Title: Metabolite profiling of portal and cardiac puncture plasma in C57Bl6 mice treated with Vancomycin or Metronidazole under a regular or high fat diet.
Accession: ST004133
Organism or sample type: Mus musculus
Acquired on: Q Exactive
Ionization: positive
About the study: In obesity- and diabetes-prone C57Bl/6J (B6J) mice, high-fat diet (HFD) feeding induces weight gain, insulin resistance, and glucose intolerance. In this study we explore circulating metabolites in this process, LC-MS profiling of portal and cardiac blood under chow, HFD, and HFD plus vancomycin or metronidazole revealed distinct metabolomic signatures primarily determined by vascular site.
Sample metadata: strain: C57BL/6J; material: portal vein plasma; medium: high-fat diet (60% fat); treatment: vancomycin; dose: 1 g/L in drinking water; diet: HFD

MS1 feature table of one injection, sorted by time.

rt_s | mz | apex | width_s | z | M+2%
290 | 101.003 | 1.9e6 | 6 | - | -
290 | 639.814 | 6.0e5 | 6 | - | -
290 | 157.027 | 1.2e6 | 2 | - | -
291 | 408.220 | 7.4e5 | 2 | - | -
291 | 139.053 | 2.2e5 | 2 | - | -
292 | 163.059 | 1.4e6 | 10 | - | -
292 | 391.098 | 9.5e5 | 5 | - | -
292 | 83.015 | 6.1e5 | 2 | - | -
292 | 199.099 | 1.3e6 | 9 | - | -
292 | 151.096 | 6.3e5 | 2 | - | -
293 | 386.143 | 5.5e5 | 2 | - | -
293 | 159.954 | 5.5e5 | 3 | - | -
295 | 200.100 | 1.7e5 | 2 | - | -
295 | 408.242 | 1.5e5 | 2 | - | -
295 | 79.030 | 1.2e6 | 2 | - | -
296 | 464.270 | 5.4e5 | 1 | - | -
297 | 561.353 | 3.8e5 | 1 | - | -
297 | 408.248 | 1.6e5 | 3 | - | -
297 | 535.318 | 1.2e6 | 4 | 1 | -
297 | 500.280 | 4.3e5 | 3 | - | -
298 | 538.278 | 2.3e6 | 5 | 1 | -
298 | 136.039 | 8.5e5 | 2 | - | -
298 | 271.090 | 5.2e5 | 4 | - | -
298 | 200.100 | 3.1e5 | 2 | - | -
298 | 97.028 | 1.1e6 | 3 | - | -
298 | 162.075 | 6.6e5 | 7 | - | -
298 | 204.085 | 2.4e5 | 3 | - | -
298 | 366.099 | 2.3e5 | 3 | - | -
298 | 85.028 | 1.8e6 | 9 | - | -
298 | 283.173 | 2.4e5 | 2 | - | -
299 | 127.038 | 1.3e6 | 9 | - | -
299 | 383.113 | 2.8e5 | 2 | - | -
299 | 109.028 | 2.7e5 | 2 | - | -
299 | 580.412 | 2.7e5 | 7 | - | -
299 | 219.025 | 2.4e5 | 2 | - | -
299 | 639.810 | 2.1e5 | 2 | - | -
299 | 136.038 | 1.7e6 | 2 | 1 | -
299 | 81.025 | 1.4e6 | 1 | - | -
299 | 244.077 | 6.4e5 | 3 | - | -
299 | 144.065 | 2.7e5 | 3 | - | -
300 | 625.514 | 1.0e6 | 3 | 1 | -
300 | 651.529 | 5.4e5 | 3 | 1 | -
300 | 177.065 | 3.7e5 | 2 | - | -
300 | 275.991 | 1.9e5 | 2 | - | -
300 | 81.025 | 1.1e6 | 1 | - | -
300 | 227.174 | 3.9e5 | 6 | - | -
300 | 341.302 | 1.9e5 | 4 | - | -
300 | 388.251 | 1.9e5 | 2 | - | -
300 | 603.289 | 1.6e5 | 1 | - | -
301 | 136.038 | 1.1e6 | 2 | - | -
301 | 227.149 | 8.2e5 | 4 | - | -
301 | 130.049 | 1.9e5 | 1 | - | -
301 | 623.498 | 2.3e5 | 4 | - | -
301 | 361.271 | 1.6e5 | 1 | - | -
301 | 532.366 | 1.5e5 | 2 | - | -
302 | 155.069 | 1.8e5 | 1 | - | -
302 | 660.967 | 1.9e5 | 6 | - | -
302 | 609.432 | 1.7e5 | 2 | - | -
302 | 551.392 | 3.0e5 | 6 | 2 | -
302 | 613.514 | 2.3e5 | 3 | - | -
303 | 630.546 | 5.2e5 | 4 | 1 | -
303 | 517.299 | 4.6e5 | 3 | - | -
304 | 81.025 | 7.6e5 | 3 | - | -
304 | 522.371 | 3.3e5 | 4 | 2 | -
304 | 660.465 | 2.1e5 | 6 | 1 | -
304 | 535.328 | 1.5e5 | 3 | - | -
304 | 493.350 | 2.1e5 | 2 | - | -
304 | 601.515 | 1.0e6 | 3 | 1 | -
304 | 631.445 | 3.2e5 | 8 | - | -
304 | 474.324 | 2.7e5 | 7 | - | -
305 | 269.105 | 1.6e5 | 1 | - | -
305 | 80.020 | 2.3e6 | 3 | - | -
305 | 151.096 | 7.5e5 | 70 | - | -
305 | 466.172 | 2.1e5 | 2 | - | -
305 | 494.204 | 1.8e5 | 2 | - | -
305 | 152.056 | 4.2e5 | 5 | - | -
305 | 606.549 | 1.8e5 | 3 | - | -
306 | 342.136 | 2.5e5 | 2 | - | -
306 | 140.999 | 4.1e5 | 11 | - | -
306 | 577.515 | 3.3e5 | 3 | 1 | -
306 | 575.499 | 1.5e6 | 3 | 1 | -
306 | 268.102 | 7.8e5 | 5 | - | -
306 | 256.174 | 5.5e5 | 24 | - | -
306 | 602.425 | 5.2e5 | 8 | 2 | -
306 | 493.350 | 2.7e5 | 4 | - | -
306 | 172.096 | 1.8e5 | 5 | - | -
307 | 301.137 | 5.4e5 | 5 | - | -
307 | 202.052 | 1.7e5 | 4 | - | -
307 | 631.946 | 2.6e5 | 7 | - | -
307 | 414.175 | 1.6e5 | 2 | - | -
307 | 226.127 | 2.6e5 | 3 | - | -
308 | 74.096 | 2.2e6 | 5 | - | -
308 | 190.106 | 1.6e5 | 4 | - | -
308 | 364.118 | 2.0e5 | 3 | - | -
308 | 478.259 | 1.9e5 | 3 | 1 | -
308 | 390.102 | 1.6e5 | 3 | - | -
308 | 391.099 | 6.3e5 | 3 | 1 | -
308 | 416.282 | 3.3e5 | 6 | - | -
308 | 168.122 | 1.6e5 | 56 | - | -
309 | 300.199 | 2.2e6 | 8 | - | -
309 | 263.072 | 6.4e5 | 13 | 1 | -
309 | 573.906 | 3.2e5 | 7 | - | -
309 | 711.498 | 2.6e5 | 5 | 2 | -
309 | 219.025 | 2.3e5 | 6 | - | -
309 | 307.024 | 2.6e5 | 4 | - | -
309 | 464.329 | 1.6e5 | 6 | - | -
309 | 283.173 | 9.1e5 | 8 | - | -
310 | 83.060 | 9.4e5 | 18 | - | -
310 | 682.477 | 3.2e5 | 7 | 2 | -
310 | 573.404 | 4.6e5 | 7 | 1 | -
310 | 328.230 | 4.3e5 | 7 | 1 | -
310 | 358.241 | 2.5e5 | 6 | - | -
310 | 240.151 | 2.0e5 | 13 | - | -
310 | 305.155 | 1.7e5 | 6 | - | -
311 | 298.112 | 1.2e6 | 6 | - | -
311 | 320.094 | 4.4e5 | 5 | 1 | -
311 | 301.203 | 2.7e5 | 8 | - | -
311 | 166.071 | 4.3e5 | 6 | - | -
311 | 196.125 | 1.8e5 | 25 | - | -
312 | 85.039 | 2.2e5 | 26 | - | -
312 | 240.179 | 4.2e5 | 65 | - | -
312 | 284.205 | 4.1e5 | 21 | - | -
312 | 223.987 | 2.5e5 | 64 | - | -
313 | 130.060 | 3.9e5 | 27 | - | -
313 | 544.384 | 3.5e5 | 9 | 2 | -
313 | 653.959 | 2.7e5 | 6 | 2 | -
313 | 280.148 | 4.7e5 | 8 | - | -
313 | 235.091 | 1.5e5 | 6 | - | -
313 | 239.147 | 1.4e6 | 28 | - | -
313 | 273.046 | 5.3e5 | 7 | 1 | -
313 | 653.458 | 4.1e5 | 7 | - | -
313 | 514.702 | 1.6e5 | 2 | 3 | -
314 | 103.050 | 2.3e5 | 8 | - | -
314 | 496.270 | 3.6e5 | 3 | 1 | -
314 | 260.073 | 8.2e5 | 11 | - | -
314 | 478.259 | 2.8e5 | 4 | 1 | -
314 | 514.369 | 1.7e5 | 2 | - | -
315 | 513.296 | 1.7e5 | 3 | 1 | -
315 | 733.511 | 1.6e5 | 8 | - | -
315 | 79.019 | 1.0e6 | 1 | - | -
315 | 576.391 | 1.5e5 | 5 | 1 | -
316 | 238.092 | 2.9e5 | 6 | 1 | -
316 | 595.919 | 3.0e5 | 8 | - | -
316 | 81.025 | 3.0e5 | 2 | - | -
316 | 624.437 | 4.2e5 | 8 | 2 | -
316 | 130.158 | 1.1e6 | 16 | - | -
317 | 515.363 | 2.1e5 | 8 | 2 | -
318 | 595.417 | 3.9e5 | 8 | 1 | -
318 | 257.111 | 3.3e5 | 5 | - | -
318 | 704.491 | 2.8e5 | 6 | - | -
319 | 211.043 | 3.3e5 | 12 | - | -
319 | 704.992 | 2.0e5 | 7 | - | -
319 | 190.992 | 1.7e5 | 12 | - | -
319 | 233.062 | 1.0e6 | 8 | 1 | -
319 | 80.020 | 9.0e5 | 4 | - | -
319 | 550.626 | 8.0e5 | 4 | 1 | 10
319 | 518.351 | 2.0e5 | 6 | 1 | -
319 | 342.137 | 1.9e5 | 2 | - | -
320 | 522.594 | 1.8e5 | 3 | 1 | -
320 | 529.043 | 1.5e5 | 7 | 3 | -
321 | 675.470 | 3.6e5 | 7 | 2 | -
321 | 196.153 | 3.3e5 | 25 | - | -
321 | 566.396 | 2.9e5 | 8 | 2 | -
322 | 141.000 | 4.0e5 | 63 | 1 | -
323 | 646.450 | 3.6e5 | 8 | - | -
323 | 98.984 | 1.6e5 | 4 | - | -
323 | 130.158 | 1.0e6 | 15 | - | -
323 | 144.981 | 9.5e5 | 30 | 1 | -
323 | 190.049 | 6.2e5 | 4 | 1 | -
323 | 244.060 | 3.0e5 | 3 | - | -
323 | 460.309 | 2.4e5 | 6 | 1 | -
323 | 130.049 | 2.1e5 | 11 | - | -
323 | 173.077 | 2.0e5 | 17 | - | -
323 | 527.400 | 1.9e5 | 2 | 2 | -
323 | 509.696 | 1.9e5 | 7 | 3 | -
324 | 726.504 | 2.0e5 | 6 | 1 | -
324 | 83.060 | 7.5e5 | 2 | - | -
324 | 220.062 | 4.1e5 | 7 | 1 | -
324 | 296.043 | 3.6e5 | 17 | - | -
324 | 114.091 | 2.2e5 | 69 | - | -
325 | 646.952 | 2.5e5 | 8 | 1 | -
325 | 267.135 | 2.3e5 | 5 | - | -
325 | 100.075 | 2.2e5 | 72 | - | -
325 | 222.078 | 2.1e5 | 5 | - | -
325 | 342.137 | 2.5e5 | 1 | - | -
325 | 245.946 | 1.8e5 | 5 | - | -
326 | 120.011 | 6.5e5 | 5 | 1 | -
326 | 122.026 | 3.2e5 | 5 | - | -
326 | 80.024 | 1.7e6 | 3 | - | -
326 | 144.008 | 3.7e5 | 5 | - | -
326 | 323.001 | 2.5e5 | 3 | - | -
326 | 173.128 | 1.6e5 | 4 | - | -
326 | 617.429 | 3.3e5 | 7 | 2 | -
326 | 219.009 | 8.4e5 | 5 | 1 | 10
326 | 223.964 | 3.5e5 | 5 | - | -
327 | 537.377 | 1.8e5 | 9 | - | -
327 | 181.052 | 8.6e5 | 5 | 1 | 7
327 | 183.112 | 6.6e5 | 4 | - | -
327 | 697.483 | 3.2e5 | 7 | 1 | -
327 | 727.005 | 1.6e5 | 6 | - | -
